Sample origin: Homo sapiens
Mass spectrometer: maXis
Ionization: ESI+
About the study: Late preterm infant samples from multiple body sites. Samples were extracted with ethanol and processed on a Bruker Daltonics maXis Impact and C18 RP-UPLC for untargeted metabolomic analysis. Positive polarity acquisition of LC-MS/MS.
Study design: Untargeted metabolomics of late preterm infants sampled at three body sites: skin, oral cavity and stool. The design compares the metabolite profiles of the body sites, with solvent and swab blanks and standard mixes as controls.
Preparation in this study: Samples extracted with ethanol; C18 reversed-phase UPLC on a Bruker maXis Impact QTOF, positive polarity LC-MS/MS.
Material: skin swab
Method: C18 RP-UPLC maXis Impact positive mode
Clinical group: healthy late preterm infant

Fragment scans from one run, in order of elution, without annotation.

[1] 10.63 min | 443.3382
389.176 <0.08>
443.337 <1.00>

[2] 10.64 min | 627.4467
117.092 <0.07>
155.081 <0.12>
174.075 <0.18>
175.072 <0.06>
203.096 <0.08>
232.116 <0.18>
249.061 <0.05>
261.142 <0.09>
262.133 <0.05>
290.156 <0.05>
328.179 <0.05>
389.253 <0.11>
409.270 <0.10>
438.285 <0.09>
438.794 <0.07>
447.299 <0.19>
448.296 <0.06>
467.809 <0.07>
481.231 <0.05>
496.338 <0.06>
505.344 <0.12>
541.276 <0.05>
542.013 <0.06>
563.377 <0.14>
621.425 <0.18>
624.038 <1.00>
624.377 <0.08>
625.038 <0.20>

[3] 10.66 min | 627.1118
155.079 <0.08>
174.074 <0.17>
175.134 <0.07>
186.125 <0.07>
203.095 <0.09>
232.116 <0.14>
261.136 <0.07>
313.201 <0.06>
331.211 <0.06>
365.151 <0.05>
380.248 <0.10>
389.254 <0.14>
409.275 <0.09>
409.771 <0.05>
438.291 <0.13>
438.799 <0.06>
447.299 <0.14>
467.316 <0.10>
496.331 <0.05>
505.340 <0.15>
525.350 <0.06>
542.016 <0.10>
563.376 <0.12>
621.423 <0.10>
623.041 <0.10>
624.039 <1.00>
624.385 <0.08>
625.039 <0.15>

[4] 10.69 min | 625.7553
331.957 <0.03>
351.965 <0.02>
393.974 <0.05>
413.977 <0.03>
415.974 <0.03>
447.296 <0.03>
455.991 <0.04>
475.996 <0.04>
477.993 <0.06>
478.994 <0.03>
540.008 <0.18>
541.014 <0.08>
558.022 <0.06>
559.026 <0.03>
622.033 <0.91>
623.035 <1.00>
623.381 <0.02>
624.037 <0.17>

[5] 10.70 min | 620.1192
287.950 <0.04>
289.944 <0.06>
291.943 <0.04>
331.960 <0.09>
351.960 <0.06>
353.961 <0.04>
380.248 <0.05>
389.257 <0.06>
393.974 <0.18>
395.970 <0.04>
409.269 <0.06>
413.980 <0.10>
415.977 <0.13>
438.291 <0.07>
438.793 <0.03>
447.295 <0.07>
455.991 <0.17>
457.988 <0.04>
467.312 <0.05>
475.997 <0.22>
477.992 <0.39>
478.992 <0.04>
496.334 <0.04>
505.337 <0.04>
540.010 <1.00>
541.012 <0.09>
558.020 <0.34>
559.025 <0.04>

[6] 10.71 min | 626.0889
477.993 <0.02>
478.999 <0.03>
540.008 <0.03>
541.010 <0.09>
559.023 <0.02>
622.032 <0.11>
623.035 <1.00>
623.381 <0.02>
624.038 <0.20>

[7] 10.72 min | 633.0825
157.126 <0.03>
175.068 <0.04>
203.097 <0.03>
249.060 <0.03>
268.877 <0.04>
286.884 <0.07>
288.878 <0.05>
305.091 <0.03>
331.220 <0.03>
389.252 <0.03>
481.225 <0.03>
505.335 <0.04>
563.382 <0.05>
621.433 <0.07>
624.532 <0.04>
629.011 <0.03>
629.099 <0.21>
629.430 <1.00>
629.767 <0.97>
630.100 <0.42>
630.430 <0.09>
630.764 <0.07>
631.419 <0.04>

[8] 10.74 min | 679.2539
288.880 <0.03>
290.876 <0.05>
337.107 <0.50>
338.112 <0.12>
365.139 <1.00>
366.141 <0.28>
677.411 <0.05>
677.479 <0.04>

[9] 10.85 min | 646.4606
115.075 <0.24>
117.092 <0.42>
174.073 <0.37>
175.071 <0.26>
175.136 <0.37>
186.124 <0.27>
203.097 <0.27>
232.117 <0.43>
313.200 <0.45>
331.209 <0.30>
337.106 <1.00>
351.227 <0.57>
380.247 <0.47>
380.752 <0.23>
389.252 <0.72>
409.273 <0.56>
409.768 <0.36>
438.292 <0.55>
438.790 <0.35>
447.297 <0.76>
467.312 <0.40>
467.818 <0.25>
496.327 <0.26>
505.341 <0.51>
525.353 <0.26>
554.371 <0.30>
563.380 <0.59>
621.421 <0.69>

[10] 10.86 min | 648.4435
117.091 <0.02>
174.075 <0.01>
175.136 <0.01>
233.178 <0.01>
249.067 <0.01>
331.212 <0.01>
337.107 <0.10>
338.115 <0.02>
342.225 <0.01>
351.229 <0.01>
371.242 <0.01>
380.248 <0.01>
389.253 <0.03>
409.271 <0.02>
438.288 <0.03>
438.791 <0.01>
447.295 <0.03>
467.311 <0.02>
467.813 <0.01>
496.329 <0.01>
503.319 <0.01>
505.341 <0.03>
525.350 <0.02>
563.380 <0.03>
583.400 <0.01>
621.416 <0.03>
622.424 <0.01>
648.445 <1.00>

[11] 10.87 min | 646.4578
157.110 <0.20>
157.122 <0.21>
174.072 <0.22>
175.135 <0.34>
232.113 <0.25>
249.061 <0.32>
290.159 <0.29>
313.201 <0.46>
331.212 <0.20>
337.108 <0.57>
371.248 <0.22>
380.248 <0.45>
389.253 <0.63>
390.256 <0.35>
409.270 <0.66>
409.775 <0.35>
438.291 <0.48>
447.295 <1.00>
448.306 <0.26>
467.308 <0.43>
468.311 <0.37>
496.836 <0.22>
505.334 <0.72>
525.350 <0.34>
563.384 <0.68>
564.381 <0.32>
621.426 <0.68>
622.431 <0.48>

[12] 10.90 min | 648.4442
99.083 <0.01>
117.094 <0.01>
174.074 <0.01>
175.135 <0.01>
186.127 <0.01>
313.204 <0.01>
331.215 <0.01>
337.105 <0.07>
338.109 <0.01>
351.224 <0.01>
380.246 <0.02>
380.747 <0.01>
389.255 <0.02>
390.257 <0.01>
409.268 <0.03>
409.771 <0.01>
438.293 <0.03>
438.792 <0.02>
447.298 <0.03>
467.314 <0.02>
467.811 <0.02>
496.332 <0.01>
505.340 <0.02>
506.347 <0.01>
563.379 <0.03>
621.419 <0.02>
622.430 <0.01>
648.444 <1.00>

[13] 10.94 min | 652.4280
174.076 <0.04>
203.100 <0.02>
209.035 <0.03>
232.115 <0.03>
249.049 <0.03>
307.117 <0.03>
331.221 <0.02>
337.107 <0.66>
338.111 <0.12>
347.137 <0.03>
365.154 <0.03>
423.192 <0.03>
447.298 <0.04>
481.233 <0.03>
483.233 <0.02>
505.333 <0.04>
563.372 <0.04>
599.316 <0.02>
648.447 <0.14>
648.779 <1.00>
649.113 <0.82>
649.448 <0.39>
649.783 <0.11>
650.108 <0.05>

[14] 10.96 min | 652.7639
174.075 <0.04>
175.137 <0.05>
209.035 <0.03>
249.069 <0.04>
251.052 <0.03>
261.134 <0.06>
337.107 <1.00>
338.113 <0.16>
365.147 <0.05>
389.259 <0.03>
447.291 <0.04>
483.232 <0.04>
505.339 <0.05>
539.281 <0.03>
563.396 <0.05>
621.429 <0.05>
648.440 <0.05>
648.777 <0.17>
649.111 <0.81>
649.447 <0.53>
649.785 <0.13>
650.111 <0.04>
652.771 <0.03>

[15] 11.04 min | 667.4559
117.093 <0.03>
186.128 <0.02>
233.180 <0.02>
342.227 <0.02>
380.248 <0.02>
389.253 <0.03>
409.770 <0.03>
438.293 <0.05>
438.792 <0.04>
447.303 <0.03>
467.310 <0.02>
561.360 <0.02>
563.380 <0.03>
621.423 <0.03>
664.476 <0.03>
667.457 <1.00>

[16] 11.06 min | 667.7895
117.092 <0.02>
175.135 <0.02>
186.128 <0.02>
233.181 <0.02>
251.069 <0.01>
313.203 <0.02>
342.224 <0.02>
380.253 <0.02>
389.248 <0.03>
400.263 <0.02>
409.267 <0.04>
429.277 <0.02>
437.278 <0.01>
438.288 <0.03>
438.800 <0.02>
447.297 <0.03>
467.306 <0.03>
467.812 <0.03>
496.331 <0.02>
505.339 <0.04>
525.859 <0.02>
554.378 <0.02>
563.375 <0.04>
621.424 <0.04>
622.421 <0.02>
665.960 <0.02>
666.211 <0.02>
667.791 <1.00>

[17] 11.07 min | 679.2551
243.099 <0.04>
288.893 <0.04>
337.106 <0.43>
338.114 <0.12>
365.138 <1.00>
366.140 <0.21>
367.150 <0.03>
677.435 <0.07>

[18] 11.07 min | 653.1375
87.046 <0.03>
99.083 <0.04>
108.087 <0.17>
115.074 <0.05>
117.091 <0.09>
137.110 <0.08>
157.125 <0.09>
175.134 <0.09>
233.179 <0.05>
337.107 <1.00>
338.110 <0.17>
447.294 <0.07>
448.313 <0.04>
505.340 <0.06>
563.346 <0.04>
621.424 <0.04>
649.443 <0.06>

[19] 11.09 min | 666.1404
115.078 <0.23>
117.091 <0.33>
174.074 <0.32>
175.134 <0.33>
186.125 <0.38>
203.097 <0.24>
232.117 <0.39>
261.138 <0.22>
313.205 <0.29>
331.217 <0.28>
351.230 <0.25>
380.250 <0.49>
389.255 <0.62>
409.269 <0.66>
429.278 <0.30>
438.289 <1.00>
438.793 <0.22>
447.297 <0.67>
467.316 <0.65>
467.812 <0.66>
487.327 <0.25>
496.327 <0.60>
505.338 <0.35>
554.377 <0.38>
563.379 <0.47>
621.421 <0.57>
663.474 <0.50>
664.473 <0.40>

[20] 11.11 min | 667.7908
99.083 <0.01>
117.090 <0.02>
157.104 <0.01>
175.136 <0.02>
186.124 <0.01>
331.211 <0.01>
351.234 <0.01>
371.243 <0.01>
380.246 <0.02>
389.252 <0.03>
409.276 <0.02>
409.776 <0.01>
429.286 <0.01>
438.293 <0.03>
438.792 <0.02>
447.295 <0.05>
448.292 <0.01>
467.316 <0.03>
467.807 <0.01>
496.332 <0.03>
505.335 <0.03>
525.355 <0.02>
525.857 <0.01>
554.371 <0.02>
563.375 <0.02>
564.387 <0.02>
621.418 <0.04>
667.791 <1.00>

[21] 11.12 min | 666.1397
99.083 <0.25>
117.093 <0.46>
157.104 <0.25>
174.076 <0.30>
175.136 <0.27>
186.126 <0.32>
203.096 <0.29>
232.116 <0.33>
233.179 <0.24>
342.224 <0.34>
351.227 <0.30>
371.242 <0.31>
380.248 <0.53>
389.259 <0.59>
409.271 <0.62>
409.770 <0.42>
438.291 <0.53>
438.792 <0.31>
447.296 <1.00>
467.312 <0.68>
496.334 <0.59>
505.338 <0.84>
525.358 <0.44>
554.360 <0.24>
563.374 <0.62>
621.419 <0.77>
622.424 <0.26>
663.463 <0.36>

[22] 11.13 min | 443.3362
179.073 <0.04>
259.039 <0.04>
333.120 <0.04>
441.322 <0.12>
443.335 <1.00>

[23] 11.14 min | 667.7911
117.093 <0.02>
175.136 <0.02>
215.147 <0.01>
233.174 <0.02>
351.229 <0.01>
371.746 <0.01>
380.247 <0.02>
389.255 <0.03>
390.260 <0.01>
409.268 <0.03>
409.775 <0.02>
438.292 <0.05>
438.792 <0.02>
447.297 <0.04>
448.297 <0.01>
467.317 <0.03>
467.807 <0.02>
496.335 <0.01>
496.836 <0.02>
505.336 <0.04>
506.342 <0.01>
525.354 <0.02>
525.854 <0.01>
554.877 <0.02>
563.379 <0.03>
621.428 <0.03>
622.424 <0.01>
667.791 <1.00>

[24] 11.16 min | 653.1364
81.033 <0.05>
87.047 <0.10>
99.080 <0.11>
108.088 <0.24>
115.077 <0.09>
117.093 <0.24>
137.106 <0.11>
157.104 <0.10>
157.124 <0.20>
159.143 <0.05>
166.129 <0.12>
175.133 <0.13>
186.126 <0.09>
195.152 <0.06>
233.178 <0.13>
291.213 <0.05>
331.212 <0.05>
337.108 <1.00>
338.111 <0.15>
389.253 <0.13>
390.252 <0.06>
429.286 <0.05>
447.299 <0.12>
448.300 <0.05>
505.341 <0.14>
563.376 <0.16>
564.379 <0.04>
621.426 <0.06>

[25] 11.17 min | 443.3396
259.036 <0.07>
441.319 <0.10>
443.337 <1.00>

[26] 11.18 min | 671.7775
175.129 <0.02>
209.036 <0.03>
232.116 <0.03>
247.046 <0.02>
249.067 <0.02>
268.873 <0.03>
286.887 <0.04>
288.875 <0.02>
389.255 <0.02>
423.195 <0.02>
505.334 <0.02>
563.380 <0.02>
621.425 <0.04>
667.793 <0.19>
668.126 <1.00>
668.459 <0.84>
668.794 <0.39>
669.126 <0.09>
669.423 <0.04>

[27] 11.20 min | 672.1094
115.076 <0.05>
174.077 <0.12>
203.101 <0.05>
204.093 <0.06>
247.050 <0.05>
249.059 <0.07>
251.063 <0.07>
268.873 <0.07>
286.884 <0.15>
365.143 <0.06>
423.187 <0.08>
447.288 <0.07>
465.218 <0.06>
481.236 <0.05>
505.339 <0.10>
563.379 <0.16>
621.422 <0.13>
622.420 <0.07>
668.122 <0.17>
668.459 <1.00>
668.793 <0.81>
668.956 <0.05>
669.132 <0.35>
669.433 <0.12>
669.481 <0.07>
669.931 <0.06>
672.117 <0.05>

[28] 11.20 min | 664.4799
117.093 <0.43>
175.134 <0.38>
203.092 <0.22>
313.200 <0.49>
331.205 <0.20>
351.228 <0.29>
380.248 <0.56>
380.752 <0.22>
389.252 <0.76>
390.257 <0.23>
409.271 <1.00>
409.769 <0.44>
438.292 <0.69>
438.790 <0.43>
439.292 <0.25>
447.296 <0.61>
467.310 <0.49>
467.814 <0.33>
468.315 <0.20>
496.336 <0.61>
496.840 <0.37>
505.336 <0.47>
506.342 <0.21>
525.350 <0.36>
525.855 <0.27>
563.376 <0.45>
564.391 <0.23>
621.422 <0.56>

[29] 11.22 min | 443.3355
294.044 <0.04>
352.684 <0.09>
353.682 <0.04>
389.170 <0.06>
399.236 <0.07>
441.314 <0.09>
443.337 <1.00>

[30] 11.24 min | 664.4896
99.081 <0.22>
117.093 <0.45>
157.105 <0.29>
175.134 <0.31>
203.094 <0.26>
331.210 <0.23>
351.225 <0.26>
371.243 <0.33>
380.251 <0.43>
380.752 <0.27>
389.253 <0.56>
409.270 <1.00>
409.772 <0.43>
429.288 <0.33>
438.293 <0.53>
438.794 <0.43>
447.294 <0.67>
448.299 <0.21>
467.309 <0.41>
467.815 <0.33>
496.330 <0.37>
496.836 <0.29>
505.337 <0.67>
525.351 <0.40>
554.374 <0.26>
563.379 <0.62>
621.421 <0.48>
622.430 <0.24>
